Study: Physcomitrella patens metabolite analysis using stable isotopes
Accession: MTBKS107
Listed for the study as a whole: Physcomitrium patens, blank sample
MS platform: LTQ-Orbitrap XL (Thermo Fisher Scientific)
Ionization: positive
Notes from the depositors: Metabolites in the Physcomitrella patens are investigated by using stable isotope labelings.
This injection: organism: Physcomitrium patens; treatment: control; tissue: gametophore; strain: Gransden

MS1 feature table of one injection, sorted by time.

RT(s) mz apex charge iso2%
5 141.959 1.6e5 - -
12 158.003 4.3e5 - -
29 182.985 3.3e5 - -
29 110.020 2.2e5 - -
31 141.959 1.5e5 - -
34 110.020 1.9e5 - -
48 158.003 4.1e5 - -
50 186.956 5.8e5 - -
50 110.020 2.1e5 - -
53 158.003 3.6e5 - -
57 158.961 6.4e5 - -
64 110.020 1.8e5 - -
76 158.003 3.8e5 - -
76 110.020 1.6e5 - -
79 186.956 6.4e5 - -
79 182.985 2.8e5 - -
81 158.003 4.1e5 - -
93 158.003 3.6e5 - -
103 182.985 2.4e5 - -
105 158.961 5.1e5 - -
125 186.956 5.1e5 - -
151 158.961 3.3e5 - -
151 182.985 2.1e5 - -
161 158.003 3.1e5 - -
164 186.956 4.7e5 - -
185 158.003 3.3e5 - -
185 158.961 2.5e5 - -
206 186.956 5.3e5 - -
206 232.980 3.9e5 - -
206 158.961 3.1e5 - -
241 158.003 2.0e5 - -
241 158.961 1.4e5 - -
275 151.035 5.9e6 1 22
275 128.019 1.0e6 1 13
275 156.014 1.0e6 1 15
275 125.986 3.0e5 - -
275 122.532 1.4e5 - -
277 151.035 9.1e6 1 14
277 110.009 4.2e6 1 14
277 152.036 1.2e6 1 3
277 265.016 1.1e6 1 28
277 223.989 7.8e5 1 27
277 111.010 5.1e5 1 2
277 125.986 4.7e5 - -
277 152.038 4.6e5 1 8
277 169.046 4.5e5 1 13
277 149.953 4.5e5 1 52
277 167.013 4.4e5 1 -
277 197.041 3.8e5 1 9
277 242.000 3.8e5 1 25
277 102.034 2.5e5 - -
277 263.933 2.4e5 1 65
277 304.960 2.1e5 - -
277 132.998 1.9e5 1 10
277 239.967 1.7e5 1 11
279 192.976 2.9e5 1 65
279 141.959 1.9e5 1 -
281 110.009 1.6e6 1 36
283 182.985 2.3e5 - -
285 244.166 2.4e5 1 1
288 158.003 2.2e5 - -
291 232.980 4.9e5 1 3
291 186.956 3.8e5 - -
291 158.961 1.9e5 1 -
299 147.113 2.1e5 - -
302 182.985 2.3e5 - -
302 141.959 2.0e5 1 -
309 164.074 4.9e5 - -
312 156.077 1.7e5 - -
314 274.873 7.4e5 - -
314 190.912 4.7e5 - -
314 276.871 1.6e5 - -
314 360.833 1.5e5 - -
316 122.924 6.8e6 1 15
316 290.847 4.8e6 1 28
316 206.886 3.7e6 1 21
316 542.731 2.1e6 1 50
316 458.770 1.8e6 1 44
316 374.808 1.3e6 1 38
316 626.693 1.0e6 1 55
316 710.654 8.6e5 1 63
316 794.615 7.1e5 1 81
316 189.160 6.9e5 1 -
316 526.757 6.6e5 - -
316 442.796 5.6e5 - -
316 358.835 5.4e5 - -
316 878.577 5.1e5 - -
316 694.680 4.6e5 - -
316 610.719 4.6e5 - -
316 880.575 4.3e5 - -
316 778.641 3.9e5 - -
316 962.538 3.2e5 1 99
316 862.603 3.2e5 - -
316 780.639 2.7e5 - -
316 528.755 2.7e5 - -
316 864.601 2.7e5 - -
316 946.564 2.6e5 - -
316 696.678 2.4e5 - -
316 612.717 2.3e5 - -
316 546.727 2.3e5 - -
316 948.562 2.2e5 - -
316 1048.498 2.2e5 - -
316 444.794 2.0e5 - -
316 1046.500 1.9e5 - -
318 175.119 4.4e6 1 1
318 235.057 2.6e5 - -
318 212.842 1.9e5 - -
318 296.803 1.6e5 - -
318 380.765 1.5e5 - -
318 464.726 1.4e5 - -
319 251.031 1.9e6 1 15
319 334.992 1.5e6 1 21
319 418.953 1.2e6 - -
319 586.876 9.2e5 - -
319 502.915 8.1e5 - -
319 297.036 8.0e5 - -
319 670.837 7.2e5 - -
319 672.835 3.6e5 - -
319 588.874 3.5e5 - -
319 754.798 3.4e5 - -
319 420.951 3.2e5 - -
319 593.065 2.7e5 - -
319 504.913 2.6e5 - -
319 175.122 2.1e5 - -
319 756.796 1.8e5 - -
319 402.979 1.6e5 - -
319 654.863 1.6e5 - -
319 570.902 1.6e5 - -
319 319.018 1.4e5 - -
321 175.119 1.8e7 1 -
321 213.075 3.7e6 1 7
321 387.186 1.2e6 - -
321 349.230 1.1e6 - -
321 425.142 7.9e5 - -
321 523.342 2.7e5 - -
321 509.103 2.6e5 - -
321 176.116 2.3e5 - -
321 196.048 1.9e5 - -
321 463.098 1.8e5 - -
321 348.998 1.5e5 - -
323 372.235 1.7e6 - -
323 236.079 7.2e5 - -
323 342.106 4.2e5 1 -
323 478.262 3.8e5 - -
323 380.062 1.7e5 - -
325 304.150 3.0e6 1 1
325 198.124 1.5e6 1 -
325 143.573 4.6e5 - -
325 152.579 4.1e5 - -
325 311.042 3.4e5 - -
325 174.886 2.3e5 - -
326 217.100 1.5e5 2 -
328 144.048 1.9e5 1 -
330 133.059 1.0e7 - -
330 214.086 2.1e5 2 -
330 427.165 2.0e5 1 -
332 265.112 2.2e7 1 4
332 203.103 1.4e6 1 -
332 133.561 1.1e6 - -
332 122.071 5.9e5 1 -
332 261.037 4.7e5 1 -
332 134.057 4.2e5 - -
332 266.110 2.6e5 - -
332 243.026 2.6e5 - -
332 298.993 2.3e5 1 8
332 133.057 2.0e5 - -
332 335.074 1.7e5 - -
332 232.980 1.6e5 - -
333 402.056 1.9e5 - -
335 106.050 6.6e6 1 -
335 366.079 1.5e6 1 2
335 142.026 6.7e5 - -
335 211.092 3.7e5 - -
335 274.080 2.0e5 - -
335 144.618 1.9e5 - -
335 440.116 1.5e5 - -
337 106.050 8.0e6 1 -
337 393.090 8.9e5 1 -
337 238.103 2.6e5 - -
337 266.160 1.8e5 - -
337 396.090 1.7e5 - -
339 133.060 7.3e6 1 -
339 189.135 1.5e5 - -
340 279.048 2.2e5 - -
340 204.027 1.9e5 - -
342 147.076 2.5e7 1 1
342 130.050 2.5e6 1 1
342 140.011 5.3e5 1 -
342 116.034 3.4e5 - -
342 394.075 2.7e5 - -
342 232.022 2.3e5 - -
342 294.938 1.6e5 - -
344 134.045 5.3e6 1 1
344 104.107 2.7e6 1 -
344 184.073 4.8e5 1 -
344 147.073 3.3e5 - -
344 407.106 2.9e5 1 -
344 280.114 2.2e5 - -
344 672.022 1.5e5 - -
345 293.146 1.2e6 1 -
